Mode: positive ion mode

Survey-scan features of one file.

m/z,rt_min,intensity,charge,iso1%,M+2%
677.696,15.58,1.0e1,-,-,-
170.096,15.58,9.1e0,-,-,-
102.506,15.58,8.7e0,-,-,-
574.541,15.59,2.3e1,-,-,-
678.687,15.59,2.1e1,-,-,-
535.516,15.59,1.8e1,-,-,-
113.969,15.59,1.4e1,-,-,-
687.663,15.59,8.1e0,-,-,-
300.893,15.59,5.1e0,-,-,-
636.642,15.60,2.6e1,-,-,-
138.984,15.60,2.2e1,-,-,-
563.534,15.60,1.9e1,-,-,-
577.546,15.60,1.8e1,-,-,-
617.587,15.60,9.1e0,-,-,-
661.645,15.61,1.6e1,-,-,-
637.659,15.61,1.3e1,-,-,-
497.485,15.61,4.6e0,-,-,-
539.540,15.62,1.9e1,-,-,-
658.628,15.62,1.9e1,-,-,-
551.544,15.62,1.7e1,-,-,-
684.635,15.62,1.3e1,-,-,-
527.549,15.62,1.0e1,-,-,-
622.625,15.63,3.3e1,-,-,-
565.553,15.63,2.4e1,-,-,-
670.621,15.63,1.6e1,-,-,-
178.993,15.63,6.6e0,-,-,-
620.609,15.64,3.5e1,-,-,-
632.624,15.64,2.6e1,-,-,-
114.013,15.64,1.8e1,-,-,-
664.675,15.64,1.7e1,-,-,-
182.194,15.64,1.1e1,-,-,-
185.984,15.64,1.1e1,-,-,-
217.110,15.64,6.1e0,-,-,-
620.623,15.64,3.2e1,-,-,-
616.584,15.64,2.7e1,-,-,-
662.649,15.64,2.6e1,-,-,-
526.540,15.64,2.4e1,-,-,-
506.461,15.64,2.1e1,-,-,-
678.707,15.64,1.3e1,-,-,-
157.095,15.64,9.1e0,-,-,-
109.523,15.64,8.1e0,-,-,-
514.551,15.65,1.0e1,-,-,-
102.511,15.65,8.4e0,-,-,-
579.570,15.66,3.3e1,-,-,-
115.971,15.66,2.5e1,-,-,-
630.589,15.66,2.4e1,-,-,-
600.562,15.66,1.9e1,-,-,-
639.669,15.67,1.7e1,-,-,-
167.990,15.67,9.1e0,-,-,-
111.659,15.67,6.1e0,-,-,-
590.565,15.68,3.6e1,-,-,-
604.593,15.68,3.2e1,-,-,-
576.551,15.68,3.1e1,-,-,-
498.504,15.68,2.5e1,-,-,-
103.959,15.68,1.8e1,-,-,-
224.986,15.68,9.1e0,-,-,-
112.119,15.68,8.1e0,-,-,-
646.625,15.69,2.2e1,-,-,-
641.557,15.69,1.2e1,-,-,-
548.521,15.69,3.4e1,-,-,-
588.560,15.69,2.6e1,-,-,-
110.022,15.69,1.7e1,-,-,-
716.715,15.69,8.1e0,-,-,-
172.995,15.69,5.1e0,-,-,-
550.537,15.70,3.3e1,-,-,-
146.983,15.70,2.9e1,-,-,-
588.551,15.70,2.7e1,-,-,-
569.578,15.70,1.3e1,-,-,-
124.088,15.70,7.4e0,-,-,-
494.472,15.71,1.6e1,-,-,-
623.631,15.71,1.6e1,-,-,-
521.500,15.71,1.3e1,-,-,-
185.990,15.71,1.2e1,-,-,-
246.884,15.71,1.0e1,-,-,-
154.970,15.71,8.1e0,-,-,-
652.674,15.72,2.1e1,-,-,-
759.510,15.72,1.9e1,-,-,-
575.539,15.72,1.8e1,-,-,-
577.541,15.72,1.8e1,-,-,-
453.781,15.72,1.7e1,-,-,-
720.721,15.72,9.6e0,-,-,-
608.609,15.73,3.4e1,-,-,-
539.544,15.73,2.6e1,-,-,-
546.503,15.73,1.9e1,-,-,-
182.195,15.73,1.6e1,-,-,-
507.285,15.73,1.1e1,-,-,-
522.509,15.74,2.9e1,-,-,-
103.958,15.74,2.0e1,-,-,-
562.538,15.75,3.2e1,-,-,-
551.540,15.75,2.0e1,-,-,-
480.463,15.75,1.3e1,-,-,-
157.082,15.75,1.1e1,-,-,-
680.611,15.75,8.1e0,-,-,-
632.629,15.75,3.1e1,-,-,-
636.653,15.75,2.7e1,-,-,-
223.994,15.76,3.5e1,-,-,-
115.963,15.76,2.7e1,-,-,-
520.485,15.76,2.3e1,-,-,-
413.265,15.76,1.9e1,-,-,-
676.668,15.76,1.5e1,-,-,-
101.965,15.76,7.1e0,-,-,-
604.589,15.77,3.4e1,-,-,-
648.636,15.77,3.1e1,-,-,-
397.210,15.77,2.9e1,-,-,-
567.568,15.77,2.8e1,-,-,-
686.640,15.77,1.5e1,-,-,-
490.423,15.77,6.1e0,-,-,-
223.991,15.78,3.5e1,-,-,-
620.601,15.78,3.4e1,-,-,-
146.981,15.78,2.7e1,-,-,-
628.579,15.78,1.8e1,-,-,-
722.702,15.78,9.1e0,-,-,-
691.707,15.78,8.1e0,-,-,-
579.579,15.79,2.3e1,-,-,-
638.660,15.79,2.2e1,-,-,-
556.577,15.79,1.9e1,-,-,-
715.201,15.79,1.8e1,-,-,-
391.285,15.79,1.5e1,-,-,-
454.435,15.79,9.8e0,-,-,-
185.116,15.79,7.1e0,-,-,-
595.608,15.80,1.9e1,-,-,-
563.549,15.80,1.7e1,-,-,-
494.464,15.80,1.6e1,-,-,-
609.629,15.80,2.3e1,-,-,-
572.518,15.80,1.4e1,-,-,-
629.573,15.80,9.9e0,-,-,-
171.148,15.80,7.3e0,-,-,-
576.550,15.81,3.4e1,-,-,-
170.097,15.81,1.2e1,-,-,-
524.521,15.82,3.2e1,-,-,-
632.613,15.82,2.6e1,-,-,-
660.657,15.82,2.4e1,-,-,-
623.634,15.82,2.3e1,-,-,-
542.559,15.82,2.0e1,-,-,-
649.660,15.82,1.5e1,-,-,-
313.911,15.82,1.1e1,-,-,-
589.544,15.83,1.7e1,-,-,-
637.663,15.83,1.6e1,-,-,-
393.309,15.83,7.1e0,-,-,-
538.534,15.84,3.7e1,-,-,-
622.623,15.84,3.3e1,-,-,-
620.612,15.84,3.3e1,-,-,-
406.334,15.84,2.9e1,-,-,-
662.651,15.84,2.5e1,-,-,-
102.129,15.84,2.3e1,-,-,-
527.548,15.84,1.6e1,-,-,-
673.661,15.84,1.0e1,-,-,-
510.509,15.85,2.1e1,-,-,-
702.683,15.85,1.9e1,-,-,-
567.575,15.86,3.0e1,-,-,-
413.268,15.86,1.7e1,-,-,-
178.987,15.86,6.1e0,-,-,-
534.503,15.86,2.8e1,-,-,-
648.634,15.86,2.2e1,-,-,-
644.622,15.86,2.2e1,-,-,-
656.639,15.86,1.4e1,-,-,-
183.961,15.86,1.2e1,-,-,-
286.905,15.86,1.0e1,-,-,-
541.560,15.87,1.3e1,-,-,-
764.442,15.87,7.1e0,-,-,-
841.543,15.87,5.1e0,-,-,-
579.565,15.88,2.7e1,-,-,-
600.545,15.88,2.3e1,-,-,-
614.566,15.88,2.2e1,-,-,-
672.648,15.88,1.9e1,-,-,-
102.507,15.88,8.1e0,-,-,-
607.598,15.89,2.8e1,-,-,-
650.645,15.89,2.8e1,-,-,-
563.541,15.89,2.2e1,-,-,-
101.013,15.89,1.6e1,-,-,-
514.553,15.89,1.1e1,-,-,-
710.665,15.89,9.1e0,-,-,-
699.646,15.89,7.1e0,-,-,-
616.589,15.90,3.1e1,-,-,-
565.551,15.90,2.8e1,-,-,-
589.546,15.90,2.3e1,-,-,-
642.591,15.90,2.2e1,-,-,-
124.088,15.90,7.1e0,-,-,-
608.606,15.91,3.6e1,-,-,-
548.525,15.91,2.8e1,-,-,-
625.638,15.91,1.3e1,-,-,-
518.463,15.91,1.0e1,-,-,-
245.888,15.91,3.1e1,-,-,-
186.987,15.91,2.9e1,-,-,-
690.694,15.91,1.9e1,-,-,-
619.436,15.91,1.0e1,-,-,-
504.450,15.91,9.1e0,-,-,-
145.957,15.92,2.5e1,-,-,-
617.583,15.92,1.6e1,-,-,-
576.552,15.93,3.1e1,-,-,-
700.644,15.93,1.7e1,-,-,-
142.988,15.93,1.7e1,-,-,-
716.200,15.93,8.1e0,-,-,-
477.425,15.93,6.1e0,-,-,-
496.482,15.94,2.6e1,-,-,-
678.692,15.94,1.9e1,-,-,-
215.121,15.94,9.1e0,-,-,-
516.453,15.94,8.7e0,-,-,-
562.528,15.95,3.4e1,-,-,-
112.519,15.95,3.1e1,-,-,-
